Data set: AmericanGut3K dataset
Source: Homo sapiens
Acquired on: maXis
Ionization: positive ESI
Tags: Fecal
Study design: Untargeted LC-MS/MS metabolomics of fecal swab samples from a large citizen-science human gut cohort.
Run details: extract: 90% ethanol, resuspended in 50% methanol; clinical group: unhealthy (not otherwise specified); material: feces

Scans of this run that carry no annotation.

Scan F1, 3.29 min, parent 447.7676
Peak m/z | rel. int.
:-: | :-:
89.0597 | 100.0
133.0872 | 79.4
144.0767 | 40.7
177.1108 | 62.9
188.1022 | 25.2
210.1180 | 37.0
232.1296 | 29.3
437.2764 | 25.2
439.2573 | 77.0
439.7541 | 36.1

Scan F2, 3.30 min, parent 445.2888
Peak m/z | rel. int.
:-: | :-:
89.0606 | 56.1
133.0851 | 100.0
166.0898 | 34.5
177.1095 | 35.6
188.1053 | 32.5
232.1337 | 37.4
428.2675 | 29.9
436.7743 | 34.5
439.2576 | 45.0
443.2344 | 33.8

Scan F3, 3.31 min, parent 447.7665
Peak m/z | rel. int.
:-: | :-:
89.0606 | 100.0
133.0869 | 79.9
144.0768 | 26.1
166.0899 | 32.0
177.1121 | 48.2
188.1042 | 27.4
210.1167 | 30.3
428.2623 | 31.0
439.2544 | 53.1
439.7534 | 24.5

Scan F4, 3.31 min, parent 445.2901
Peak m/z | rel. int.
:-: | :-:
89.0597 | 87.3
133.0868 | 100.0
177.1120 | 40.9
221.1393 | 35.8
232.1311 | 27.0
428.2566 | 23.8
428.7618 | 31.6
436.7713 | 29.5
439.2510 | 27.4
443.2339 | 26.4

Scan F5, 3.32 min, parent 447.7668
Peak m/z | rel. int.
:-: | :-:
89.0604 | 85.4
133.0867 | 100.0
166.0912 | 29.1
177.1115 | 30.6
188.1053 | 45.9
210.1200 | 44.8
221.1384 | 31.7
428.2630 | 26.6
439.2555 | 81.7
439.7530 | 22.2

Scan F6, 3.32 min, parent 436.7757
Peak m/z | rel. int.
:-: | :-:
89.0608 | 100.0
124.0847 | 11.0
133.0870 | 85.4
144.0767 | 19.8
155.0979 | 12.6
166.0872 | 10.9
177.1125 | 66.5
188.1019 | 18.2
221.1386 | 27.6
435.2255 | 10.4

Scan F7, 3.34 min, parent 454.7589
Peak m/z | rel. int.
:-: | :-:
80.0538 | 27.3
89.0618 | 70.7
103.0425 | 31.3
124.0813 | 28.0
133.0858 | 100.0
221.1347 | 47.3
232.1285 | 37.3
261.1400 | 30.7
309.1874 | 28.0
393.2086 | 35.3

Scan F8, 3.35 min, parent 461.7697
Peak m/z | rel. int.
:-: | :-:
89.0603 | 98.7
131.0728 | 11.5
133.0867 | 100.0
134.0890 | 20.2
144.0795 | 29.5
155.0999 | 15.9
166.0901 | 33.8
177.1118 | 50.0
210.1207 | 20.7
221.1399 | 11.8

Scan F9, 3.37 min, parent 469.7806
Peak m/z | rel. int.
:-: | :-:
89.0606 | 95.6
133.0856 | 100.0
166.0901 | 34.8
177.1139 | 70.8
188.1052 | 54.4
210.1163 | 45.6
232.1307 | 28.4
276.1545 | 26.4
450.2807 | 25.4
461.2693 | 64.2

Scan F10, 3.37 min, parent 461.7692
Peak m/z | rel. int.
:-: | :-:
80.0552 | 16.1
89.0599 | 100.0
133.0867 | 58.3
144.0784 | 26.5
155.1016 | 15.3
166.0893 | 18.4
177.1140 | 38.4
188.1023 | 25.5
210.1154 | 14.1
221.1357 | 15.0

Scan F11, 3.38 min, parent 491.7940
Peak m/z | rel. int.
:-: | :-:
89.0595 | 88.7
133.0850 | 63.9
144.0782 | 32.5
177.1134 | 100.0
188.1054 | 25.3
210.1205 | 21.6
472.2843 | 20.3
480.7963 | 21.6
483.2811 | 89.0
483.7764 | 22.7

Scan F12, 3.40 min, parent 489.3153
Peak m/z | rel. int.
:-: | :-:
89.0608 | 100.0
133.0867 | 69.4
177.1141 | 24.5
210.1176 | 30.7
221.1395 | 32.6
254.1456 | 34.3
472.2907 | 46.8
481.3050 | 25.1
483.2870 | 34.3
483.7830 | 22.9

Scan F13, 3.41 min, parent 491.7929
Peak m/z | rel. int.
:-: | :-:
89.0600 | 100.0
133.0875 | 79.0
166.0898 | 60.4
177.1127 | 40.0
188.1037 | 46.5
221.1397 | 22.7
254.1427 | 27.7
472.2917 | 23.8
483.2783 | 95.2
483.7813 | 38.2

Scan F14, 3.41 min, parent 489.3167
Peak m/z | rel. int.
:-: | :-:
89.0602 | 87.9
133.0849 | 100.0
177.1095 | 42.9
210.1168 | 35.5
232.1305 | 42.9
265.1641 | 30.8
472.2945 | 24.6
483.2814 | 28.2
487.2561 | 23.0
489.3120 | 25.4

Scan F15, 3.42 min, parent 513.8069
Peak m/z | rel. int.
:-: | :-:
89.0608 | 71.9
133.0866 | 100.0
144.0781 | 28.4
177.1130 | 48.5
210.1170 | 54.9
254.1451 | 34.4
502.8126 | 26.5
505.2922 | 53.9
505.7905 | 34.5
513.8080 | 33.1

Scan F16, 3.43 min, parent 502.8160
Peak m/z | rel. int.
:-: | :-:
89.0604 | 100.0
133.0859 | 99.1
144.0792 | 21.4
155.0992 | 19.4
166.0918 | 27.8
177.1114 | 59.3
188.1037 | 29.9
199.1270 | 32.1
221.1377 | 34.1
501.2635 | 36.5

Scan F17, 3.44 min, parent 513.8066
Peak m/z | rel. int.
:-: | :-:
89.0603 | 100.0
133.0873 | 78.9
166.0926 | 26.7
177.1115 | 37.6
188.1049 | 36.4
210.1178 | 29.7
221.1362 | 26.5
502.8155 | 31.9
503.3253 | 27.7
505.2847 | 46.3

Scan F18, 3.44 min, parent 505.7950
Peak m/z | rel. int.
:-: | :-:
89.0608 | 100.0
133.0869 | 92.3
144.0779 | 25.4
166.0920 | 29.2
177.1114 | 64.0
188.1047 | 39.6
199.1247 | 17.7
210.1148 | 29.7
221.1396 | 19.1
232.1300 | 17.3

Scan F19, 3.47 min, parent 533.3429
Peak m/z | rel. int.
:-: | :-:
89.0613 | 32.7
133.0859 | 100.0
134.0896 | 27.3
177.1115 | 43.4
221.1375 | 37.8
254.1419 | 41.7
524.8317 | 60.4
525.3371 | 43.0
527.2997 | 49.7
531.2919 | 29.5

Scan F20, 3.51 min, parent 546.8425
Peak m/z | rel. int.
:-: | :-:
89.0604 | 55.9
133.0874 | 100.0
166.0914 | 28.4
177.1138 | 64.5
188.1079 | 26.7
199.1267 | 23.8
221.1399 | 32.4
232.1300 | 22.3
243.1523 | 22.0
545.2886 | 53.0

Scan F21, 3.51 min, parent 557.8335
Peak m/z | rel. int.
:-: | :-:
89.0608 | 85.5
133.0882 | 71.6
177.1122 | 54.1
243.1514 | 32.2
254.1449 | 37.3
547.3451 | 30.7
549.3185 | 100.0
549.8176 | 60.4
555.3495 | 28.4
557.8402 | 64.6

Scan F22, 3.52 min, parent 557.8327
Peak m/z | rel. int.
:-: | :-:
89.0612 | 66.3
133.0868 | 90.3
177.1122 | 40.5
188.1038 | 21.3
232.1317 | 22.2
254.1449 | 21.2
546.8436 | 39.8
547.3384 | 19.0
549.3236 | 58.4
557.8302 | 100.0

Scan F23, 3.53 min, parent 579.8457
Peak m/z | rel. int.
:-: | :-:
89.0611 | 47.9
133.0870 | 51.5
144.0772 | 20.9
177.1115 | 55.6
188.1065 | 16.0
221.1423 | 24.5
232.1309 | 21.7
568.8563 | 26.9
571.3354 | 65.9
579.8430 | 100.0

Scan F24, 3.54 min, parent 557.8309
Peak m/z | rel. int.
:-: | :-:
89.0606 | 100.0
102.0703 | 15.1
133.0871 | 70.7
155.0999 | 14.8
177.1135 | 41.3
199.1243 | 17.2
221.1356 | 12.8
549.3116 | 19.8
549.8195 | 27.5
557.8301 | 20.8

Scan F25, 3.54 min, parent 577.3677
Peak m/z | rel. int.
:-: | :-:
89.0607 | 100.0
133.0853 | 77.1
177.1139 | 69.6
188.1022 | 30.7
221.1404 | 29.1
560.3424 | 29.7
568.8541 | 74.2
569.3466 | 53.6
571.3366 | 71.6
577.3716 | 36.3

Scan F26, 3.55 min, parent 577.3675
Peak m/z | rel. int.
:-: | :-:
89.0617 | 84.0
133.0874 | 100.0
144.0767 | 38.9
177.1106 | 50.3
221.1410 | 29.6
254.1439 | 25.5
568.8511 | 83.2
569.3726 | 25.3
571.3385 | 61.4
577.3627 | 44.8

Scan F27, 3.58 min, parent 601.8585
Peak m/z | rel. int.
:-: | :-:
89.0603 | 66.9
133.0874 | 100.0
177.1127 | 37.8
232.1311 | 22.2
590.8640 | 50.4
593.3502 | 50.3
593.8474 | 26.2
599.3920 | 36.2
599.8810 | 32.7
601.8617 | 93.4

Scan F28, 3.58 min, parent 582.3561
Peak m/z | rel. int.
:-: | :-:
87.0449 | 20.4
89.0606 | 100.0
133.0856 | 90.0
177.1127 | 63.6
221.1378 | 42.0
265.1656 | 31.2
571.3232 | 15.4
571.8322 | 14.8
579.3123 | 16.4
580.3404 | 23.8

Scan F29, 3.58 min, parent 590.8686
Peak m/z | rel. int.
:-: | :-:
89.0606 | 100.0
102.0678 | 15.8
133.0873 | 95.2
166.0922 | 26.9
177.1128 | 53.0
188.1041 | 18.1
221.1388 | 32.9
582.3589 | 17.4
589.3126 | 62.1
590.8672 | 18.8

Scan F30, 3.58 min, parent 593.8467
Peak m/z | rel. int.
:-: | :-:
89.0613 | 65.7
133.0872 | 100.0
144.0784 | 13.3
166.0933 | 18.8
177.1123 | 41.7
188.1059 | 23.4
199.1283 | 14.2
210.1187 | 17.5
221.1427 | 17.9
254.1393 | 17.8

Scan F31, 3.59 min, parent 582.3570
Peak m/z | rel. int.
:-: | :-:
89.0599 | 66.7
124.0804 | 24.9
133.0871 | 100.0
155.1015 | 35.0
168.1094 | 14.2
177.1131 | 50.5
199.1253 | 24.9
221.1386 | 34.1
243.1503 | 12.7
579.8483 | 17.6

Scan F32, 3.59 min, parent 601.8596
Peak m/z | rel. int.
:-: | :-:
89.0600 | 85.9
133.0867 | 100.0
177.1138 | 46.2
232.1316 | 23.5
254.1464 | 20.5
265.1633 | 21.9
591.8740 | 22.8
593.3419 | 50.6
593.8485 | 60.8
601.8611 | 90.5

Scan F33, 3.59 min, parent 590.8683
Peak m/z | rel. int.
:-: | :-:
89.0602 | 84.0
133.0877 | 100.0
144.0768 | 29.4
177.1122 | 60.9
221.1394 | 29.2
230.1522 | 22.1
243.1507 | 23.3
265.1654 | 39.1
589.3260 | 18.3
590.8738 | 18.6

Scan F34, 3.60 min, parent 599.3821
Peak m/z | rel. int.
:-: | :-:
87.0409 | 29.1
89.0603 | 100.0
131.0701 | 23.4
133.0854 | 90.6
177.1124 | 47.9
283.1716 | 22.3
590.8708 | 50.6
591.3722 | 50.6
593.3417 | 37.0
593.8480 | 23.0

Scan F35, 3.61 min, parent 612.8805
Peak m/z | rel. int.
:-: | :-:
89.0605 | 54.2
133.0869 | 100.0
177.1114 | 63.3
221.1400 | 40.6
232.1307 | 23.8
243.1565 | 35.4
468.2496 | 70.1
593.3251 | 40.3
604.8609 | 26.3
611.3406 | 61.9

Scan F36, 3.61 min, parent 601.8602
Peak m/z | rel. int.
:-: | :-:
89.0606 | 79.2
124.0820 | 19.9
133.0874 | 100.0
177.1136 | 40.5
199.1270 | 23.3
221.1399 | 11.2
243.1512 | 9.2
265.1610 | 8.9
590.8702 | 15.1
593.8512 | 9.9

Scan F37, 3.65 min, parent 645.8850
Peak m/z | rel. int.
:-: | :-:
89.0607 | 47.7
133.0867 | 46.2
177.1134 | 51.6
634.8895 | 30.9
635.3956 | 31.0
637.3644 | 40.1
643.4056 | 62.7
643.9081 | 18.6
644.0129 | 22.4
645.8837 | 100.0

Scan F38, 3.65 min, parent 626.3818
Peak m/z | rel. int.
:-: | :-:
80.0554 | 8.0
89.0595 | 21.3
133.0873 | 23.6
155.0981 | 8.6
177.1137 | 21.2
221.1378 | 18.2
541.0109 | 8.5
623.0301 | 100.0
623.8708 | 10.1
624.0357 | 29.2

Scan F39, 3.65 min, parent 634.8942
Peak m/z | rel. int.
:-: | :-:
87.0462 | 39.7
89.0609 | 72.4
102.0686 | 26.3
133.0883 | 100.0
146.0931 | 19.4
155.1015 | 22.9
177.1109 | 74.0
221.1369 | 20.9
295.6956 | 17.1
633.3385 | 30.8

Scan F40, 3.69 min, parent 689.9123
Peak m/z | rel. int.
:-: | :-:
87.0451 | 30.4
89.0575 | 32.5
133.0881 | 100.0
177.1132 | 86.4
678.9197 | 57.1
681.4067 | 44.5
681.9178 | 31.4
687.4307 | 53.4
687.9348 | 65.4
689.9146 | 96.9

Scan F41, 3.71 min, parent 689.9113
Peak m/z | rel. int.
:-: | :-:
89.0617 | 35.3
133.0872 | 47.4
177.1135 | 100.0
221.1403 | 37.9
678.9178 | 29.5
681.3975 | 47.4
681.9034 | 30.5
687.4240 | 37.4
687.9377 | 92.6
689.9158 | 96.8

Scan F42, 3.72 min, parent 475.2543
Peak m/z | rel. int.
:-: | :-:
89.0598 | 24.1
133.0882 | 10.2
144.0775 | 6.8
166.0920 | 5.5
168.1050 | 4.6
177.1147 | 15.1
210.1124 | 4.8
221.1399 | 8.1
327.2098 | 4.4
475.2520 | 100.0

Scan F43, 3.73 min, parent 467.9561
Peak m/z | rel. int.
:-: | :-:
80.0588 | 19.9
86.0911 | 15.4
89.0612 | 80.1
133.0855 | 100.0
166.0911 | 18.4
177.1157 | 47.9
215.1290 | 34.6
221.1398 | 28.0
435.2632 | 23.2
447.2449 | 15.4

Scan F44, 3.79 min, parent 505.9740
Peak m/z | rel. int.
:-: | :-:
80.0541 | 21.9
89.0608 | 69.8
102.0683 | 39.4
124.0799 | 33.1
133.0880 | 100.0
155.0996 | 23.6
166.0936 | 11.6
177.1140 | 74.1
178.1159 | 18.6
199.1269 | 36.7

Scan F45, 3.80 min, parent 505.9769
Peak m/z | rel. int.
:-: | :-:
87.0451 | 16.3
89.0589 | 68.7
102.0679 | 27.7
124.0819 | 26.0
133.0842 | 56.1
155.0994 | 18.2
177.1136 | 100.0
199.1275 | 13.8
221.1347 | 18.7
243.1494 | 12.1

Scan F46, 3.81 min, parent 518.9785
Peak m/z | rel. int.
:-: | :-:
89.0609 | 69.9
133.0867 | 53.6
144.0788 | 29.8
146.0927 | 19.2
177.1124 | 100.0
179.1165 | 14.6
188.1056 | 31.8
199.1248 | 31.5
204.7718 | 23.5
221.1417 | 24.8

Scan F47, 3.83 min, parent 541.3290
Peak m/z | rel. int.
:-: | :-:
89.0614 | 46.6
102.0715 | 16.8
133.0870 | 100.0
144.0834 | 18.1
177.1148 | 57.6
188.1041 | 36.6
215.1278 | 53.7
221.1369 | 34.4
309.1721 | 17.8
523.3055 | 16.8

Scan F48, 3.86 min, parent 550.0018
Peak m/z | rel. int.
:-: | :-:
89.0611 | 45.9
102.0677 | 27.1
133.0859 | 100.0
155.1000 | 29.7
168.1053 | 16.7
177.1112 | 52.0
188.1059 | 16.7
199.1236 | 16.2
215.1307 | 15.9
221.1374 | 45.4

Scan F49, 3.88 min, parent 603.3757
Peak m/z | rel. int.
:-: | :-:
125.0931 | 7.7
133.0851 | 9.4
179.0562 | 7.5
215.1293 | 100.0
216.1298 | 11.5
259.1523 | 10.9
260.1620 | 6.7
303.1762 | 10.2
567.3405 | 19.6
585.3435 | 29.2

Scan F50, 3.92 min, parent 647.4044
Peak m/z | rel. int.
:-: | :-:
89.0612 | 9.1
125.0944 | 8.5
133.0830 | 11.0
215.1281 | 100.0
216.1345 | 19.6
303.1783 | 14.0
329.1993 | 8.7
629.3444 | 9.8
629.3768 | 14.8
647.4100 | 16.8

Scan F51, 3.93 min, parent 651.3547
Peak m/z | rel. int.
:-: | :-:
89.0607 | 6.8
295.1318 | 4.4
357.7646 | 4.2
365.2015 | 7.7
382.9175 | 4.2
437.2376 | 4.1
496.3991 | 6.2
554.3157 | 4.7
648.4051 | 7.2
651.3610 | 100.0

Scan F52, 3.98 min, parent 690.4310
Peak m/z | rel. int.
:-: | :-:
168.0222 | 12.1
171.1138 | 11.4
190.1342 | 12.5
215.1270 | 51.6
381.1521 | 11.8
426.9943 | 12.1
510.9839 | 12.5
537.3022 | 17.3
653.4218 | 12.1
690.4301 | 100.0

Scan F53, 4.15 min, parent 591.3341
Peak m/z | rel. int.
:-: | :-:
102.0634 | 14.2
133.0856 | 17.6
151.0651 | 13.9
162.0514 | 14.2
177.1150 | 14.2
299.1367 | 21.6
353.1375 | 15.5
466.2238 | 35.1
549.8287 | 13.2
591.3334 | 100.0

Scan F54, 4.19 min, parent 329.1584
Peak m/z | rel. int.
:-: | :-:
152.9555 | 8.7
185.1299 | 8.7
200.8575 | 8.4
241.0716 | 8.1
247.8708 | 7.0
266.1628 | 7.3
281.0728 | 7.3
283.1573 | 12.2
302.8326 | 8.1
329.1570 | 100.0

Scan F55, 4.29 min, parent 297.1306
Peak m/z | rel. int.
:-: | :-:
95.0860 | 16.5
96.0915 | 4.4
109.1023 | 8.9
135.1207 | 4.5
215.1292 | 4.7
218.7639 | 5.8
251.1765 | 5.0
265.0254 | 4.5
295.1486 | 11.7
297.1304 | 100.0

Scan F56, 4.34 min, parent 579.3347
Peak m/z | rel. int.
:-: | :-:
235.2053 | 6.1
301.1494 | 6.1
331.1621 | 6.2
359.1108 | 5.6
469.6852 | 6.1
560.3162 | 5.6
576.3831 | 6.7
577.3053 | 6.5
577.3397 | 7.8
579.3366 | 100.0

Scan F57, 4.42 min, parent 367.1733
Peak m/z | rel. int.
:-: | :-:
117.0744 | 9.5
147.1178 | 10.9
165.1317 | 10.9
183.1030 | 12.5
225.1576 | 16.1
226.1136 | 11.2
239.1913 | 9.5
249.1377 | 9.5
287.1885 | 13.8
367.1766 | 100.0

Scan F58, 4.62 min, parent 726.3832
Peak m/z | rel. int.
:-: | :-:
133.0869 | 17.8
284.1559 | 10.8
309.1297 | 22.7
356.1789 | 11.6
416.2086 | 22.7
583.2852 | 17.3
601.3019 | 13.5
623.3570 | 10.8
667.3706 | 11.4
726.3821 | 100.0

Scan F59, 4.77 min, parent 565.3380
Peak m/z | rel. int.
:-: | :-:
122.0961 | 22.6
150.0912 | 21.5
248.1864 | 21.5
291.1719 | 99.3
292.1712 | 20.2
315.1627 | 19.9
440.2497 | 24.9
563.3252 | 20.9
563.3774 | 67.0
565.3347 | 100.0

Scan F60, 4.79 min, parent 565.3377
Peak m/z | rel. int.
:-: | :-:
122.0964 | 16.3
222.1178 | 11.6
273.1626 | 17.6
274.1625 | 12.1
291.1746 | 40.2
433.1820 | 9.8
440.2542 | 13.8
447.3459 | 10.8
563.3757 | 38.2
565.3372 | 100.0

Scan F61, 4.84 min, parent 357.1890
Peak m/z | rel. int.
:-: | :-:
91.0533 | 6.9
107.0845 | 6.9
149.0136 | 6.1
159.1252 | 8.0
161.1306 | 6.6
239.1734 | 13.8
247.2350 | 9.1
344.1017 | 8.8
349.1080 | 6.9
357.1907 | 100.0

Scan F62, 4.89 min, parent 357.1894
Peak m/z | rel. int.
:-: | :-:
107.0821 | 4.0
117.0689 | 4.9
163.1152 | 3.8
209.1289 | 3.8
212.0999 | 5.6
245.0985 | 4.3
284.1746 | 4.7
309.0202 | 3.8
355.2679 | 10.8
357.1865 | 100.0

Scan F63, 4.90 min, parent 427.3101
Peak m/z | rel. int.
:-: | :-:
171.1387 | 100.0
172.1420 | 12.2
409.2822 | 12.4

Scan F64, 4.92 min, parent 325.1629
Peak m/z | rel. int.
:-: | :-:
87.0476 | 8.1
98.9841 | 8.5
99.0798 | 7.0
231.1014 | 6.8
233.1961 | 6.8
247.1393 | 7.4
266.1575 | 7.6
289.1918 | 10.8
323.1793 | 20.4
325.1641 | 100.0

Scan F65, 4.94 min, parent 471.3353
Peak m/z | rel. int.
:-: | :-:
133.0866 | 3.5
171.1388 | 100.0
172.1417 | 13.8
453.3065 | 14.2

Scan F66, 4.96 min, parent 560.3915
Peak m/z | rel. int.
:-: | :-:
89.0611 | 5.1
133.0867 | 5.8
171.1387 | 100.0
172.1425 | 12.5
541.3580 | 17.3
542.3585 | 3.4
558.3846 | 35.5

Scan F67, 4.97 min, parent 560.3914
Peak m/z | rel. int.
:-: | :-:
89.0602 | 4.8
133.0856 | 5.0
171.1387 | 100.0
172.1425 | 11.5
541.3572 | 16.5
542.3603 | 4.6
558.3843 | 36.8

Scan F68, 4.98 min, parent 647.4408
Peak m/z | rel. int.
:-: | :-:
89.0619 | 8.4
133.0871 | 8.6
171.1386 | 100.0
172.1409 | 8.0
177.1112 | 4.8
215.1672 | 3.4
629.4084 | 9.7
630.4085 | 5.5
647.4426 | 20.6

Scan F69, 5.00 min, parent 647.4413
Peak m/z | rel. int.
:-: | :-:
89.0609 | 7.6
133.0867 | 4.2
171.1389 | 100.0
172.1414 | 6.9
629.4116 | 14.2
647.4446 | 17.5

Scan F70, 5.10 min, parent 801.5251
Peak m/z | rel. int.
:-: | :-:
411.2509 | 100.0
412.2540 | 27.5
413.2661 | 23.0
414.2693 | 5.6
799.5087 | 5.3
801.5261 | 3.7

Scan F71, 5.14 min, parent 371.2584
Peak m/z | rel. int.
:-: | :-:
145.1023 | 17.3
147.1175 | 31.0
157.1011 | 9.3
165.1285 | 9.4
199.1487 | 15.5
325.2529 | 88.3
326.2565 | 18.1
335.2372 | 17.6
353.2486 | 33.7
371.2603 | 100.0

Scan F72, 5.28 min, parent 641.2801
Peak m/z | rel. int.
:-: | :-:
158.1043 | 11.2
199.1488 | 18.5
519.2586 | 12.3
521.2347 | 24.8
522.2444 | 11.1
561.2919 | 12.1
579.2868 | 13.7
581.2559 | 35.3
639.2986 | 55.0
641.2776 | 100.0

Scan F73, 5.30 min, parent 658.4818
Peak m/z | rel. int.
:-: | :-:
117.0925 | 99.0
135.0988 | 13.5
175.1318 | 100.0
233.1767 | 29.3
291.2172 | 21.2
349.2560 | 14.5
350.1727 | 13.8
436.0109 | 13.2
655.2612 | 19.3
656.3386 | 14.1

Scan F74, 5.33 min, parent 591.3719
Peak m/z | rel. int.
:-: | :-:
120.0842 | 7.7
130.0871 | 8.8
145.0641 | 7.3
263.2287 | 8.6
429.2808 | 9.9
529.3146 | 7.7
545.3799 | 7.9
551.7617 | 8.3
589.3569 | 10.9
591.3691 | 100.0

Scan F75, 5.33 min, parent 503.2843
Peak m/z | rel. int.
:-: | :-:
87.0447 | 10.4
147.0781 | 8.6
161.8248 | 8.4
187.1471 | 8.2
307.1938 | 11.2
449.2253 | 7.8
457.2884 | 11.0
487.2537 | 13.8
501.3134 | 8.9
503.2809 | 100.0

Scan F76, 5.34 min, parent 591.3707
Peak m/z | rel. int.
:-: | :-:
133.0862 | 9.0
173.0865 | 8.0
291.2088 | 9.7
331.1531 | 9.3
487.3231 | 7.8
529.0671 | 11.0
535.2527 | 8.8
558.4006 | 11.0
589.3570 | 11.5
591.3697 | 100.0

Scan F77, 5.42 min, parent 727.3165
Peak m/z | rel. int.
:-: | :-:
225.1657 | 25.7
285.1863 | 19.3
413.2697 | 82.6
414.2704 | 27.8
415.2801 | 28.6
487.2326 | 14.7
667.2982 | 32.1
724.3300 | 13.9
725.3389 | 36.6
727.3190 | 100.0

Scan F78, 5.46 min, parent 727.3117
Peak m/z | rel. int.
:-: | :-:
197.1374 | 11.7
225.1653 | 15.5
283.2083 | 30.4
285.1861 | 15.5
373.1564 | 16.1
413.2693 | 21.4
665.3157 | 24.9
667.2966 | 48.2
725.3349 | 69.0
727.3208 | 100.0

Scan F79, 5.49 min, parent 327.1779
Peak m/z | rel. int.
:-: | :-:
81.0723 | 79.0
97.9258 | 56.1
130.0796 | 56.1
131.0871 | 52.6
134.0925 | 61.4
149.1288 | 59.7
217.0605 | 68.5
265.1353 | 70.2
293.2146 | 100.0
299.1193 | 59.7

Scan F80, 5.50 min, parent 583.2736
Peak m/z | rel. int.
:-: | :-:
145.1044 | 6.9
201.1628 | 9.1
341.2154 | 7.6
461.2497 | 14.9
463.2370 | 12.3
521.2672 | 19.6
523.2473 | 27.5
524.2590 | 12.0
581.2978 | 73.0
583.2761 | 100.0

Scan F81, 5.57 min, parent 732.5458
Peak m/z | rel. int.
:-: | :-:
119.0839 | 14.1
132.0725 | 14.1
216.1292 | 16.2
327.1122 | 14.9
386.2048 | 15.4
597.3105 | 14.1
716.5212 | 24.5
729.4249 | 18.3
730.5344 | 14.1
732.5528 | 100.0

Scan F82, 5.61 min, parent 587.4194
Peak m/z | rel. int.
:-: | :-:
89.0611 | 3.7
133.0854 | 4.4
199.1701 | 100.0
200.1724 | 12.3
569.3899 | 17.3
570.3959 | 5.6
584.2770 | 5.1
587.4186 | 14.9

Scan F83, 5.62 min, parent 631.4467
Peak m/z | rel. int.
:-: | :-:
89.0595 | 6.5
133.0868 | 7.8
199.1697 | 100.0
200.1737 | 15.8
613.4172 | 14.7
614.4238 | 3.8
631.4476 | 15.0

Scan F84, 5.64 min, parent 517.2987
Peak m/z | rel. int.
:-: | :-:
103.0457 | 2.2
137.0465 | 2.2
184.0740 | 3.1
199.1693 | 4.4
396.2803 | 2.2
441.2792 | 2.3
461.2433 | 3.1
472.1869 | 3.1
515.3396 | 4.2
517.2980 | 100.0

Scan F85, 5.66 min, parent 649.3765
Peak m/z | rel. int.
:-: | :-:
95.0862 | 4.8
157.0983 | 5.8
227.1789 | 6.7
467.2924 | 3.4
477.2380 | 3.6
480.3072 | 4.3
587.3163 | 5.7
603.4114 | 3.6
647.4372 | 5.9
649.3806 | 100.0

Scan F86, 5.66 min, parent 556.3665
Peak m/z | rel. int.
:-: | :-:
87.0424 | 16.5
141.0661 | 10.1
191.1090 | 12.3
199.1276 | 8.5
199.1703 | 100.0
200.1715 | 19.8
263.1520 | 8.7
381.1780 | 8.3
553.3383 | 17.7
556.3722 | 71.0

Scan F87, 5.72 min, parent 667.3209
Peak m/z | rel. int.
:-: | :-:
227.1788 | 22.1
427.2467 | 14.0
489.2446 | 15.8
547.2863 | 25.4
587.3051 | 19.3
607.3069 | 25.7
609.2995 | 26.7
664.4350 | 14.2
665.4553 | 19.1
667.3271 | 100.0

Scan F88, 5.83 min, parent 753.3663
Peak m/z | rel. int.
:-: | :-:
171.1394 | 11.9
211.1488 | 8.9
215.1316 | 10.5
373.2439 | 16.3
515.2711 | 9.6
633.3078 | 9.8
693.3459 | 11.9
695.3315 | 16.8
751.3690 | 9.1
753.3714 | 100.0

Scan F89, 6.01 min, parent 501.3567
Peak m/z | rel. int.
:-: | :-:
203.1766 | 9.3
215.1775 | 4.9
232.1304 | 5.1
261.2697 | 5.5
330.2538 | 5.9
397.1676 | 6.3
433.1952 | 11.4
434.2330 | 5.9
498.2497 | 5.4
501.3555 | 100.0

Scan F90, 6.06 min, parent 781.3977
Peak m/z | rel. int.
:-: | :-:
131.0843 | 18.7
185.1329 | 14.3
341.2623 | 13.3
543.2947 | 16.6
601.3243 | 15.2
721.3881 | 27.1
723.3630 | 15.4
779.3613 | 13.1
779.3989 | 22.2
781.4007 | 100.0

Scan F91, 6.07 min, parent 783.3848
Peak m/z | rel. int.
:-: | :-:
399.2457 | 8.3
484.2655 | 8.8
601.3388 | 14.6
603.3275 | 8.5
663.3350 | 10.2
721.3730 | 20.0
723.3582 | 24.2
724.3525 | 12.9
780.5128 | 9.7
781.4003 | 100.0

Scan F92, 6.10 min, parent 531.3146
Peak m/z | rel. int.
:-: | :-:
121.0655 | 8.1
124.0844 | 8.0
133.0926 | 6.3
177.1085 | 12.5
229.1989 | 6.8
297.1485 | 6.3
297.2434 | 6.3
455.3388 | 9.7
529.3068 | 6.5
531.3171 | 100.0

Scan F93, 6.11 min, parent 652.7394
Peak m/z | rel. int.
:-: | :-:
89.0614 | 45.4
133.0859 | 100.0
177.1135 | 73.9
188.1012 | 24.2
247.2064 | 23.9
291.2340 | 35.9
363.1757 | 24.7
645.0793 | 39.9
650.7402 | 25.0
652.7371 | 51.4

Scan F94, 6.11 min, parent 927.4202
Peak m/z | rel. int.
:-: | :-:
207.1187 | 7.3
235.1425 | 8.3
305.2263 | 10.2
365.2553 | 11.5
805.3972 | 9.6
867.4058 | 14.5
868.3993 | 11.9
925.4367 | 31.8
925.5503 | 13.7
927.4194 | 100.0

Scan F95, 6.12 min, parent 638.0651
Peak m/z | rel. int.
:-: | :-:
89.0610 | 88.9
133.0876 | 42.2
166.0912 | 29.3
177.1138 | 48.6
221.1417 | 20.6
227.2023 | 22.4
635.3452 | 28.2
636.0637 | 24.5
636.4108 | 63.9
638.0567 | 100.0

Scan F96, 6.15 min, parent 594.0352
Peak m/z | rel. int.
:-: | :-:
85.1025 | 23.2
89.0601 | 100.0
121.0663 | 26.0
133.0851 | 80.9
146.0942 | 20.3
177.1120 | 52.5
188.1048 | 23.5
221.1402 | 29.3
254.1448 | 20.1
594.0323 | 47.4

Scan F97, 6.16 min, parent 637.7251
Peak m/z | rel. int.
:-: | :-:
85.1021 | 27.0
89.0609 | 45.2
121.0653 | 23.3
133.0870 | 100.0
177.1121 | 36.1
221.1428 | 43.3
232.1298 | 28.5
311.2055 | 29.8
632.3755 | 24.4
637.7220 | 92.0

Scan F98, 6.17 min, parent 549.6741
Peak m/z | rel. int.
:-: | :-:
85.1019 | 35.7
89.0617 | 81.9
121.0659 | 20.4
133.0854 | 100.0
166.0916 | 33.6
177.1141 | 60.4
188.1062 | 31.8
291.2313 | 26.2
451.2275 | 21.3
542.3403 | 20.7

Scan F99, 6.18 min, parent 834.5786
Peak m/z | rel. int.
:-: | :-:
89.0606 | 12.5
133.0870 | 13.0
177.1107 | 6.7
227.2012 | 100.0
228.2051 | 12.9
818.5541 | 3.1
832.5457 | 4.5
833.0434 | 4.6
834.5794 | 35.4

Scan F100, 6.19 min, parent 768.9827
Peak m/z | rel. int.
:-: | :-:
89.0596 | 38.1
133.0869 | 59.4
177.1124 | 24.7
227.2028 | 100.0
247.2043 | 24.1
291.2307 | 22.9
766.5073 | 54.2
767.0097 | 67.8
767.4705 | 18.2
768.9836 | 85.0

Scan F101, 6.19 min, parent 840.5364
Peak m/z | rel. int.
:-: | :-:
89.0608 | 2.1
133.0874 | 3.2
227.1984 | 2.8
639.3519 | 2.6
836.5908 | 1.9
837.5034 | 15.3
838.0035 | 15.0
838.5066 | 6.4
839.0154 | 2.2
840.5380 | 100.0

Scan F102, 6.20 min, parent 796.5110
Peak m/z | rel. int.
:-: | :-:
89.0608 | 2.2
133.0878 | 1.9
227.2009 | 2.2
228.2041 | 1.9
595.3327 | 2.4
793.4761 | 14.3
793.9772 | 13.1
794.4851 | 6.5
794.9862 | 1.9
796.5114 | 100.0

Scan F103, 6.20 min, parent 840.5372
Peak m/z | rel. int.
:-: | :-:
133.0876 | 3.2
227.2021 | 4.8
639.3558 | 1.9
836.5685 | 1.4
836.5869 | 1.5
837.5007 | 7.8
838.0037 | 6.4
838.5037 | 4.6
839.0049 | 2.0
840.5375 | 100.0

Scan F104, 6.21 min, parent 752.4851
Peak m/z | rel. int.
:-: | :-:
89.0605 | 1.6
133.0850 | 1.5
227.2022 | 2.3
228.2053 | 1.5
551.3054 | 2.6
749.4534 | 8.1
749.9520 | 6.5
750.4523 | 2.9
750.9574 | 1.5
752.4852 | 100.0

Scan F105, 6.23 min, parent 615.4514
Peak m/z | rel. int.
:-: | :-:
89.0602 | 4.5
133.0863 | 5.2
227.2015 | 100.0
228.2045 | 13.4
597.4216 | 10.1
598.4218 | 3.5
615.4515 | 11.1

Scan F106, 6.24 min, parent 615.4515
Peak m/z | rel. int.
:-: | :-:
89.0605 | 4.8
133.0865 | 4.8
227.2016 | 100.0
228.2045 | 13.8
597.4210 | 11.3
598.4250 | 3.7
615.4522 | 11.1

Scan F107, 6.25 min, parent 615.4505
Peak m/z | rel. int.
:-: | :-:
89.0604 | 4.5
133.0867 | 5.9
227.2012 | 100.0
228.2046 | 14.2
597.4205 | 17.7
598.4233 | 6.1
615.4503 | 17.9

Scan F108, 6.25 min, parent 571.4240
Peak m/z | rel. int.
:-: | :-:
89.0602 | 4.1
133.0866 | 4.3
227.2011 | 100.0
228.2046 | 12.9
553.3944 | 14.0
554.3987 | 5.4
571.4241 | 9.0

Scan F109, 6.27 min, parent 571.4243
Peak m/z | rel. int.
:-: | :-:
89.0605 | 3.6
133.0858 | 4.6
227.2010 | 100.0
228.2048 | 16.5
553.3946 | 14.0
554.3976 | 3.8
571.4244 | 9.3

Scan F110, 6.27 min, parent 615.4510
Peak m/z | rel. int.
:-: | :-:
89.0601 | 4.7
133.0862 | 5.3
227.2011 | 100.0
228.2049 | 15.6
597.4202 | 10.8
598.4236 | 3.4
615.4506 | 11.2

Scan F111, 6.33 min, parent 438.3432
Peak m/z | rel. int.
:-: | :-:
227.2016 | 100.0
228.2052 | 14.6
421.3177 | 13.7
438.3458 | 3.5

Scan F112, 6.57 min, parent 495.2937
Peak m/z | rel. int.
:-: | :-:
117.0888 | 19.1
133.0837 | 8.7
155.0098 | 11.7
199.1700 | 12.0
223.1564 | 9.7
307.0847 | 9.2
375.2497 | 26.0
435.2660 | 28.8
493.3167 | 12.5
495.2974 | 100.0

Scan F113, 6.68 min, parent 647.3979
Peak m/z | rel. int.
:-: | :-:
177.1119 | 2.6
227.1991 | 3.8
228.2031 | 2.7
229.2028 | 2.0
345.2378 | 2.1
405.3026 | 1.8
585.3633 | 2.1
644.4401 | 4.1
645.4105 | 3.3
647.3970 | 100.0

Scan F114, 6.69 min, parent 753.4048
Peak m/z | rel. int.
:-: | :-:
453.2968 | 9.3
513.3232 | 9.1
573.3372 | 12.4
633.3585 | 12.7
693.3738 | 18.7
749.4703 | 29.7
750.4737 | 22.8
751.4229 | 27.6
751.4827 | 17.2
753.4046 | 100.0

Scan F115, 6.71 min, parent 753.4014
Peak m/z | rel. int.
:-: | :-:
513.3184 | 11.0
573.3383 | 13.3
633.3641 | 16.3
691.4032 | 11.0
693.3862 | 28.4
694.3902 | 11.7
749.4672 | 29.3
750.4770 | 33.6
751.4214 | 31.5
753.4034 | 100.0

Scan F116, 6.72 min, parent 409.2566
Peak m/z | rel. int.
:-: | :-:
144.0924 | 5.1
193.1504 | 4.7
227.9539 | 4.3
273.1571 | 5.5
349.0407 | 4.1
349.2391 | 22.0
350.2361 | 8.8
365.2489 | 5.3
407.2929 | 5.3
409.2590 | 100.0

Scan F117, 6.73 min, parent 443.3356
Peak m/z | rel. int.
:-: | :-:
87.0451 | 3.2
130.9700 | 2.8
165.0921 | 34.3
166.0798 | 2.9
205.1250 | 3.7
325.2758 | 2.9
385.3142 | 2.7
412.6747 | 2.9
441.3128 | 3.7
443.3340 | 100.0

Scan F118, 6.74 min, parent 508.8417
Peak m/z | rel. int.
:-: | :-:
89.0591 | 9.8
133.0928 | 6.0
183.2095 | 5.9
227.2004 | 100.0
228.2087 | 7.5
255.2320 | 60.4
256.2321 | 10.9
447.2766 | 6.5
506.3316 | 5.6
507.2914 | 28.3
